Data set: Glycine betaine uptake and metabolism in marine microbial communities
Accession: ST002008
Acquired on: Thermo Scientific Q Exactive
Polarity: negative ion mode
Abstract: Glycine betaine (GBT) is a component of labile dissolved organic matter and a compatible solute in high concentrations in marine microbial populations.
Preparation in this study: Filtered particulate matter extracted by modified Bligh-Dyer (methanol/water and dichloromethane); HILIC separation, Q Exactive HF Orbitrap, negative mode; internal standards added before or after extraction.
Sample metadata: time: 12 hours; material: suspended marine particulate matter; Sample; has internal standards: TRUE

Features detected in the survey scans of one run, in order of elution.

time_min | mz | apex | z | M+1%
2.55 | 171.1020 | 4.6e5 | - | -
2.55 | 61.0172 | 2.4e5 | - | -
2.57 | 149.0600 | 3.0e5 | - | -
2.57 | 74.9927 | 1.7e5 | - | -
2.57 | 237.1343 | 1.1e5 | - | -
2.58 | 154.0866 | 3.0e5 | - | -
2.58 | 165.0402 | 2.6e5 | - | -
2.58 | 61.9984 | 1.7e5 | - | -
2.58 | 175.0969 | 1.2e5 | - | -
2.60 | 170.0817 | 2.3e5 | - | -
2.63 | 239.1400 | 1.3e5 | - | -
2.66 | 169.0080 | 2.6e5 | - | -
2.67 | 183.1021 | 2.7e5 | - | -
2.69 | 135.0442 | 5.2e5 | - | -
2.69 | 82.0286 | 3.4e5 | - | -
2.69 | 65.0133 | 2.5e5 | - | -
2.69 | 201.1129 | 2.0e5 | - | -
2.69 | 124.0506 | 1.8e5 | - | -
2.69 | 72.9919 | 1.1e5 | - | -
2.70 | 159.1019 | 5.1e5 | - | -
2.70 | 143.0704 | 4.2e5 | - | -
2.70 | 189.1128 | 3.9e5 | - | -
2.70 | 187.0970 | 2.8e5 | - | -
2.70 | 169.0863 | 1.9e5 | - | -
2.72 | 96.0080 | 9.0e4 | - | -
2.74 | 228.0186 | 1.7e5 | - | -
2.75 | 60.9668 | 2.6e5 | - | -
2.75 | 130.0401 | 1.7e5 | - | -
2.75 | 136.0507 | 1.3e5 | - | -
2.77 | 61.0270 | 3.1e5 | - | -
2.77 | 154.9978 | 2.4e5 | - | -
2.77 | 121.0754 | 1.4e5 | - | -
2.78 | 243.1601 | 2.2e5 | - | -
2.80 | 90.9702 | 2.1e5 | - | -
2.81 | 294.9039 | 1.3e5 | - | -
2.83 | 61.0042 | 2.5e5 | - | -
2.86 | 143.9148 | 9.4e4 | - | -
2.86 | 137.0347 | 8.0e4 | - | -
2.86 | 157.0863 | 7.5e4 | - | -
2.88 | 96.9590 | 3.1e5 | - | -
2.89 | 164.0346 | 2.2e5 | - | -
2.89 | 65.9972 | 2.0e5 | - | -
2.89 | 114.0186 | 1.3e5 | - | -
2.89 | 72.0079 | 1.1e5 | - | -
2.91 | 60.9789 | 3.0e5 | - | -
2.92 | 116.9334 | 4.4e5 | - | -
2.92 | 180.9575 | 1.9e5 | - | -
2.94 | 130.0401 | 5.7e5 | - | -
2.94 | 121.0510 | 5.3e5 | - | -
2.94 | 120.0557 | 5.3e5 | - | -
2.94 | 105.0447 | 4.3e5 | - | -
2.94 | 133.0511 | 3.8e5 | - | -
2.94 | 171.0669 | 3.7e5 | - | -
2.94 | 134.0350 | 3.3e5 | - | -
2.94 | 61.0359 | 3.2e5 | - | -
2.94 | 159.0669 | 3.0e5 | - | -
2.94 | 147.0667 | 2.9e5 | - | -
2.94 | 136.0507 | 2.5e5 | - | -
2.94 | 148.0508 | 2.3e5 | - | -
2.94 | 100.0393 | 1.5e5 | - | -
2.94 | 124.0506 | 1.1e5 | - | -
2.95 | 166.9568 | 1.1e5 | - | -
2.95 | 312.9021 | 1.0e5 | - | -
2.97 | 122.9665 | 1.9e5 | - | -
2.97 | 311.1689 | 1.4e5 | - | -
2.97 | 102.0549 | 1.1e5 | - | -
2.98 | 228.0130 | 2.2e5 | - | -
2.98 | 105.9348 | 1.4e5 | - | -
2.98 | 146.0239 | 1.3e5 | - | -
2.98 | 122.0319 | 5.6e4 | - | -
3.00 | 61.0167 | 2.3e5 | - | -
3.02 | 163.0618 | 2.9e5 | - | -
3.02 | 61.0096 | 2.0e5 | - | -
3.02 | 178.0264 | 1.0e5 | - | -
3.03 | 111.0553 | 1.5e5 | - | -
3.05 | 123.9011 | 2.8e5 | - | -
3.05 | 138.0188 | 9.7e4 | - | -
3.06 | 140.9646 | 1.9e5 | - | -
3.06 | 146.9651 | 1.6e5 | - | -
3.06 | 117.0184 | 1.2e5 | - | -
3.06 | 325.1846 | 1.1e5 | - | -
3.06 | 87.0076 | 1.1e5 | - | -
3.08 | 239.1403 | 9.9e4 | - | -
3.09 | 112.9981 | 1.2e5 | - | -
3.09 | 334.8969 | 9.7e4 | - | -
3.13 | 357.0625 | 1.3e5 | - | -
3.16 | 214.0798 | 2.9e5 | - | -
3.16 | 129.0911 | 1.3e5 | - | -
3.17 | 133.0510 | 2.6e5 | - | -
3.17 | 159.0667 | 2.2e5 | - | -
3.17 | 186.0778 | 2.0e5 | - | -
3.17 | 131.0353 | 1.8e5 | - | -
3.17 | 146.0239 | 1.2e5 | - | -
3.19 | 102.0549 | 1.3e5 | - | -
3.20 | 136.0506 | 1.8e5 | - | -
3.22 | 61.0168 | 2.9e5 | - | -
3.22 | 166.9567 | 1.2e5 | - | -
3.25 | 65.0134 | 3.6e5 | - | -
3.25 | 99.0189 | 1.7e5 | - | -
3.25 | 122.0348 | 1.4e5 | - | -
3.27 | 92.0494 | 9.7e4 | - | -
3.28 | 61.0270 | 3.3e5 | - | -
3.28 | 68.0130 | 2.3e5 | - | -
3.28 | 228.0105 | 1.8e5 | - | -
3.28 | 100.0393 | 1.3e5 | - | -
3.28 | 334.8964 | 1.1e5 | - | -
3.31 | 129.0913 | 1.3e5 | - | -
3.36 | 60.9667 | 3.6e5 | - | -
3.36 | 61.0169 | 2.7e5 | - | -
3.36 | 117.0183 | 1.1e5 | - | -
3.38 | 112.9981 | 1.5e5 | - | -
3.38 | 72.0079 | 8.9e4 | - | -
3.39 | 159.1020 | 1.1e5 | - | -
3.39 | 157.0116 | 7.8e4 | - | -
3.42 | 336.3275 | 1.2e5 | - | -
3.44 | 65.0134 | 3.9e5 | - | -
3.46 | 130.0631 | 2.6e5 | - | -
3.46 | 92.0494 | 1.2e5 | - | -
3.47 | 82.0399 | 5.8e5 | - | -
3.47 | 60.9796 | 3.7e5 | - | -
3.47 | 163.0618 | 3.6e5 | - | -
3.47 | 130.0401 | 3.6e5 | - | -
3.47 | 171.0669 | 3.5e5 | - | -
3.47 | 123.0554 | 3.1e5 | - | -
3.47 | 159.0666 | 3.0e5 | - | -
3.47 | 81.0446 | 2.6e5 | - | -
3.47 | 147.0668 | 2.3e5 | - | -
3.47 | 124.0506 | 2.2e5 | - | -
3.47 | 138.0188 | 1.6e5 | - | -
3.47 | 103.9978 | 9.5e4 | - | -
3.52 | 97.0396 | 1.5e5 | - | -
3.52 | 294.9038 | 1.4e5 | - | -
3.52 | 100.0393 | 1.1e5 | - | -
3.53 | 173.0826 | 2.0e5 | - | -
3.53 | 125.0346 | 1.9e5 | - | -
3.53 | 325.1845 | 1.3e5 | - | -
3.55 | 249.9704 | 2.5e5 | - | -
3.55 | 227.2015 | 1.8e5 | - | -
3.57 | 105.0447 | 3.5e5 | - | -
3.58 | 61.0270 | 2.9e5 | - | -
3.58 | 228.0058 | 2.0e5 | - | -
3.60 | 61.9985 | 1.8e5 | - | -
3.61 | 87.0076 | 7.8e4 | - | -
3.63 | 99.0188 | 1.8e5 | - | -
3.63 | 114.0186 | 1.4e5 | - | -
3.64 | 284.2680 | 3.5e5 | - | -
3.64 | 61.0270 | 3.2e5 | - | -
3.64 | 146.9651 | 1.5e5 | - | -
3.64 | 141.0005 | 1.3e5 | - | -
3.68 | 154.0865 | 1.8e5 | - | -
3.69 | 120.0556 | 4.7e5 | - | -
3.69 | 121.0509 | 4.0e5 | - | -
3.69 | 130.0401 | 3.3e5 | - | -
3.69 | 133.0511 | 3.2e5 | - | -
3.69 | 131.0354 | 2.2e5 | - | -
3.71 | 60.8695 | 5.6e5 | - | -
3.71 | 171.0667 | 2.7e5 | - | -
3.72 | 96.0080 | 1.0e5 | - | -
3.74 | 168.9987 | 2.2e5 | - | -
3.77 | 110.9747 | 4.2e5 | - | -
3.77 | 80.0106 | 1.8e5 | - | -
3.77 | 146.0238 | 9.4e4 | - | -
3.79 | 150.9880 | 1.3e5 | - | -
3.79 | 246.9300 | 1.2e5 | - | -
3.79 | 334.8968 | 8.9e4 | - | -
3.80 | 61.9981 | 2.1e5 | - | -
3.80 | 294.9039 | 1.4e5 | - | -
3.80 | 117.0183 | 9.0e4 | - | -
3.82 | 82.9530 | 3.9e5 | - | -
3.83 | 228.0014 | 2.1e5 | - | -
3.83 | 84.9500 | 1.8e5 | - | -
3.83 | 76.9688 | 1.7e5 | - | -
3.86 | 137.0347 | 2.3e5 | - | -
3.86 | 178.0266 | 1.8e5 | - | -
3.86 | 171.1019 | 9.9e4 | - | -
3.90 | 171.0667 | 2.9e5 | - | -
3.90 | 147.0667 | 2.0e5 | - | -
3.90 | 186.0781 | 2.0e5 | - | -
3.90 | 138.0663 | 1.7e5 | - | -
3.90 | 198.0781 | 1.6e5 | - | -
3.90 | 110.0348 | 1.4e5 | - | -
3.90 | 162.0666 | 1.4e5 | - | -
3.90 | 122.0349 | 1.4e5 | - | -
3.90 | 166.9567 | 1.3e5 | - | -
3.90 | 129.0548 | 9.7e4 | - | -
3.91 | 325.1844 | 1.1e5 | - | -
3.96 | 100.0393 | 1.3e5 | - | -
3.99 | 336.3277 | 1.5e5 | - | -
4.01 | 228.0021 | 1.9e5 | - | -
4.02 | 186.0064 | 2.6e5 | - | -
4.02 | 80.0106 | 1.7e5 | - | -
4.04 | 61.9984 | 1.9e5 | - | -
4.04 | 154.0866 | 1.3e5 | - | -
4.05 | 157.0115 | 1.1e5 | - | -
4.05 | 281.2493 | 9.4e4 | - | -
4.07 | 221.0817 | 1.5e5 | - | -
4.07 | 103.9979 | 1.2e5 | - | -
4.08 | 87.0440 | 5.2e5 | - | -
4.08 | 194.9054 | 2.4e5 | - | -
4.08 | 63.9995 | 1.7e5 | - | -
4.08 | 93.0447 | 1.4e5 | - | -
4.10 | 145.0511 | 5.4e5 | - | -
4.10 | 91.0290 | 5.2e5 | - | -
4.10 | 148.0508 | 3.3e5 | - | -
4.10 | 136.0506 | 3.2e5 | - | -
4.10 | 163.0617 | 2.6e5 | - | -
4.10 | 150.0665 | 2.4e5 | - | -
4.10 | 177.0775 | 1.4e5 | - | -
4.10 | 173.0824 | 1.3e5 | - | -
4.12 | 130.0401 | 4.1e5 | - | -
4.12 | 92.0243 | 3.8e5 | - | -
4.12 | 120.0557 | 3.4e5 | - | -
4.12 | 105.0447 | 3.1e5 | - | -
4.12 | 131.0354 | 3.0e5 | - | -
4.12 | 60.9667 | 2.4e5 | - | -
4.12 | 159.0668 | 2.0e5 | - | -
4.12 | 124.0507 | 1.5e5 | - | -
4.13 | 60.9779 | 2.1e5 | - | -
4.15 | 61.0275 | 2.4e5 | - | -
4.16 | 68.0130 | 3.9e5 | - | -
4.16 | 81.0446 | 2.5e5 | - | -
4.16 | 99.0189 | 2.2e5 | - | -
4.18 | 112.9846 | 7.8e4 | - | -
4.19 | 214.0801 | 1.9e5 | - | -
4.19 | 154.0866 | 1.4e5 | - | -
4.19 | 93.0447 | 1.0e5 | - | -
4.21 | 90.9702 | 1.4e5 | - | -
4.21 | 228.0698 | 1.0e5 | - | -
4.22 | 111.0189 | 1.5e5 | - | -
4.22 | 105.9348 | 9.0e4 | - | -
4.24 | 325.1845 | 1.1e5 | - | -
4.27 | 92.0495 | 1.3e5 | - | -
4.30 | 180.9575 | 1.5e5 | - | -
4.30 | 182.9964 | 1.2e5 | - | -
4.33 | 145.0861 | 1.4e5 | - | -
4.33 | 141.0005 | 1.3e5 | - | -
4.33 | 94.0286 | 1.0e5 | - | -
4.35 | 166.9567 | 1.2e5 | - | -
4.37 | 122.9665 | 2.0e5 | - | -
4.37 | 239.1401 | 1.7e5 | - | -
4.38 | 145.0511 | 4.9e5 | - | -
4.38 | 105.0447 | 2.5e5 | - | -
4.38 | 163.0617 | 2.5e5 | - | -
4.38 | 150.0665 | 2.2e5 | - | -
4.38 | 111.0553 | 2.0e5 | - | -
4.38 | 107.0433 | 1.9e5 | - | -
4.40 | 121.0509 | 2.9e5 | - | -
4.40 | 61.0272 | 2.9e5 | - | -
4.40 | 72.0079 | 1.4e5 | - | -
4.40 | 112.9845 | 9.3e4 | - | -
4.41 | 80.9156 | 1.2e5 | - | -
4.44 | 214.0808 | 2.1e5 | - | -
4.44 | 227.9975 | 2.1e5 | - | -
4.44 | 96.0080 | 1.3e5 | - | -
4.48 | 157.0512 | 3.8e5 | - | -
4.48 | 171.0668 | 3.6e5 | - | -
4.48 | 131.0354 | 2.7e5 | - | -
4.48 | 148.0508 | 2.1e5 | - | -
4.48 | 112.9982 | 1.4e5 | - | -
4.48 | 129.0599 | 1.3e5 | - | -
4.51 | 82.0399 | 4.5e5 | - | -
4.55 | 61.0046 | 2.6e5 | - | -
4.57 | 82.0287 | 3.3e5 | - | -
4.57 | 65.0133 | 2.7e5 | - | -
4.57 | 63.9913 | 2.3e5 | - | -
4.57 | 60.9733 | 2.0e5 | - | -
4.57 | 96.0556 | 1.4e5 | - | -
4.60 | 157.0117 | 9.9e4 | - | -
4.62 | 112.9846 | 1.0e5 | - | -
4.63 | 205.1595 | 2.7e5 | - | -
4.65 | 61.0171 | 2.9e5 | - | -
4.65 | 115.0390 | 2.8e5 | - | -
4.65 | 227.9968 | 1.8e5 | - | -
4.65 | 336.3277 | 1.3e5 | - | -
4.66 | 161.9129 | 1.7e5 | - | -
4.66 | 207.9448 | 1.0e5 | - | -
4.68 | 136.0506 | 2.0e5 | - | -
4.68 | 107.0241 | 1.7e5 | - | -
4.68 | 118.0400 | 1.5e5 | - | -
4.70 | 61.9983 | 1.9e5 | - | -
4.73 | 114.9352 | 5.4e5 | - | -
4.73 | 239.1399 | 1.1e5 | - | -
4.79 | 178.0266 | 2.1e5 | - | -
4.79 | 180.9574 | 1.5e5 | - | -
4.79 | 194.0755 | 1.2e5 | - | -
4.79 | 325.1846 | 1.2e5 | - | -
4.81 | 81.0446 | 2.5e5 | - | -
4.81 | 107.0434 | 1.6e5 | - | -
4.81 | 281.2488 | 1.4e5 | - | -
4.81 | 129.0911 | 1.2e5 | - | -
4.82 | 60.9669 | 2.4e5 | - | -
4.82 | 90.9702 | 1.6e5 | - | -
4.82 | 111.0553 | 9.9e4 | - | -
4.84 | 60.9566 | 4.0e5 | - | -
4.84 | 357.0622 | 2.2e5 | - | -
4.84 | 138.0188 | 1.5e5 | - | -
4.85 | 105.9349 | 1.2e5 | - | -
4.87 | 227.2016 | 1.3e5 | - | -
4.87 | 114.0187 | 1.0e5 | - | -
4.88 | 61.0038 | 4.8e5 | - | -
4.91 | 93.9998 | 1.9e5 | - | -
4.91 | 60.9749 | 1.4e5 | - | -
4.93 | 100.0393 | 1.1e5 | - | -
4.93 | 141.0005 | 1.1e5 | - | -
4.95 | 120.0557 | 5.5e5 | - | -
4.95 | 145.0511 | 4.7e5 | - | -
4.95 | 91.0291 | 4.3e5 | - | -
4.95 | 105.0447 | 4.0e5 | - | -
4.95 | 130.0401 | 3.8e5 | - | -
4.95 | 121.0509 | 3.7e5 | - | -
4.95 | 118.0401 | 3.1e5 | - | -
4.95 | 171.0669 | 3.0e5 | - | -
4.95 | 157.0512 | 3.0e5 | - | -
4.95 | 159.0668 | 2.8e5 | - | -
4.95 | 133.0510 | 2.6e5 | - | -
4.95 | 131.0354 | 2.6e5 | - | -
4.95 | 134.0351 | 2.5e5 | - | -
4.95 | 147.0669 | 2.3e5 | - | -
4.95 | 148.0508 | 2.3e5 | - | -
4.95 | 163.0617 | 2.2e5 | - | -
4.95 | 123.0554 | 2.0e5 | - | -
4.95 | 136.0506 | 1.5e5 | - | -
4.95 | 175.0619 | 1.4e5 | - | -
4.95 | 95.0240 | 1.3e5 | - | -
4.96 | 96.0557 | 1.4e5 | - | -
4.96 | 207.0872 | 1.2e5 | - | -
4.98 | 65.0134 | 3.2e5 | - | -
4.98 | 61.0270 | 2.9e5 | - | -
4.98 | 138.0664 | 1.9e5 | - | -
4.98 | 146.0716 | 1.1e5 | - | -
4.98 | 294.9041 | 1.1e5 | - | -
4.99 | 74.9896 | 4.0e5 | - | -
4.99 | 325.1844 | 1.2e5 | - | -
5.01 | 82.0399 | 3.4e5 | - | -
5.01 | 186.0781 | 2.4e5 | - | -
5.04 | 154.0867 | 1.2e5 | - | -
5.06 | 76.9688 | 2.4e5 | - | -
5.06 | 246.9302 | 1.1e5 | - | -
5.07 | 90.9702 | 1.4e5 | - | -
5.07 | 166.9567 | 9.4e4 | - | -
5.09 | 336.3278 | 1.1e5 | - | -
5.12 | 162.9594 | 3.0e5 | - | -
5.12 | 227.9918 | 2.1e5 | - | -
5.15 | 239.1400 | 1.4e5 | - | -
5.15 | 146.0239 | 1.2e5 | - | -
5.17 | 60.9474 | 3.8e5 | - | -
5.17 | 129.0911 | 1.1e5 | - | -
5.18 | 311.1690 | 1.4e5 | - | -
5.20 | 61.0048 | 1.9e5 | - | -
5.20 | 114.0187 | 1.4e5 | - | -
5.21 | 80.9156 | 9.4e4 | - | -
5.26 | 178.0806 | 2.3e5 | - | -
5.28 | 180.9574 | 1.4e5 | - | -
5.31 | 130.0401 | 3.5e5 | - | -
5.31 | 121.0509 | 3.1e5 | - | -
5.31 | 118.0400 | 2.4e5 | - | -
5.31 | 157.0513 | 1.7e5 | - | -
5.31 | 135.0966 | 9.3e4 | - | -
5.32 | 91.0290 | 5.4e5 | - | -
5.32 | 148.0508 | 3.4e5 | - | -
5.32 | 60.9567 | 3.4e5 | - | -
5.32 | 171.0669 | 2.7e5 | - | -
5.32 | 110.0349 | 2.7e5 | - | -
5.32 | 81.0446 | 2.4e5 | - | -
5.32 | 163.0617 | 2.4e5 | - | -
5.32 | 61.0065 | 2.0e5 | - | -
5.32 | 122.0349 | 1.4e5 | - | -
5.32 | 281.2491 | 9.8e4 | - | -
5.34 | 73.0283 | 5.6e5 | - | -
5.35 | 123.9011 | 1.4e5 | - | -
5.37 | 94.0287 | 2.4e5 | - | -
5.38 | 280.2647 | 6.8e4 | - | -
5.40 | 112.9982 | 1.4e5 | - | -
5.41 | 91.0290 | 5.4e5 | - | -
5.41 | 92.0242 | 4.0e5 | - | -
5.41 | 82.0286 | 3.9e5 | - | -
5.41 | 145.0510 | 3.8e5 | - | -
5.41 | 123.0554 | 3.1e5 | - | -
5.41 | 150.0665 | 2.6e5 | - | -
5.41 | 61.9986 | 2.1e5 | - | -
5.41 | 61.0170 | 2.0e5 | - | -
5.43 | 180.0935 | 4.0e5 | - | -
5.43 | 138.0664 | 1.6e5 | - | -
5.44 | 103.9979 | 1.3e5 | - | -
5.46 | 261.0965 | 2.4e5 | - | -
5.46 | 199.0365 | 1.8e5 | - | -
5.46 | 105.9348 | 1.1e5 | - | -
5.49 | 61.0040 | 1.9e5 | - | -
5.52 | 114.9352 | 5.2e5 | - | -
5.52 | 121.0754 | 1.1e5 | - | -
5.52 | 294.9041 | 1.1e5 | - | -
5.55 | 61.0270 | 3.1e5 | - | -
5.55 | 60.9741 | 1.5e5 | - | -
5.55 | 114.0185 | 1.1e5 | - | -
5.55 | 166.9567 | 8.6e4 | - | -
5.58 | 227.2016 | 1.4e5 | - | -
5.58 | 120.0445 | 7.6e4 | - | -
5.60 | 193.0502 | 2.4e5 | - | -
5.63 | 120.0557 | 5.7e5 | - | -
5.63 | 130.0401 | 4.4e5 | - | -
